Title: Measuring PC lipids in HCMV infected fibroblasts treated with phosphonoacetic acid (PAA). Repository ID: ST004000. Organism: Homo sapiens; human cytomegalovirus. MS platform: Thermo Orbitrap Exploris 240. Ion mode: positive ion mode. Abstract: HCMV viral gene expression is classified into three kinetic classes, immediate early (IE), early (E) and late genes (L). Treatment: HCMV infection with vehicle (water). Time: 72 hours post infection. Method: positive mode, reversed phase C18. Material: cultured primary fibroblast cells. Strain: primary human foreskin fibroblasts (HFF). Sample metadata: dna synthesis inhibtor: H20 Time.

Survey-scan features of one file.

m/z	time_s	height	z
962.9107	783	9.4e5	1
804.7594	783	6.9e5	1
818.7749	783	6.1e5	1
753.6519	783	5.9e5	1
982.8795	783	2.6e5	1
927.7778	783	2.2e5	1
210.1851	783	9.9e4	-
468.0051	783	8.3e4	-
249.1850	783	7.6e4	-
447.3467	783	7.0e4	-
640.6623	783	6.9e4	-
769.6261	784	1.8e5	1
556.2549	784	9.0e4	-
491.3924	784	7.2e4	-
1066.9738	785	1.3e5	1
213.2042	785	7.9e4	-
778.7441	786	8.7e4	-
545.4395	786	7.2e4	-
974.9106	786	8.5e5	1
1002.9416	786	6.8e5	1
988.9262	786	6.1e5	1
937.8199	786	2.8e5	1
736.6966	786	1.6e5	-
394.3465	787	8.3e4	-
835.2398	787	7.1e4	-
894.8848	788	1.2e5	-
850.7849	788	7.3e4	-
651.8662	788	6.8e4	-
816.7591	789	6.1e5	1
858.8059	789	4.8e5	1
838.8208	789	2.8e5	1
844.7902	789	2.7e5	1
779.6677	789	2.7e5	1
880.8687	789	2.0e5	-
922.9154	789	1.9e5	1
908.8976	789	1.7e5	-
497.3811	789	8.3e4	-
908.2585	789	8.3e4	-
531.8651	789	6.4e4	-
1042.9738	790	5.2e5	1
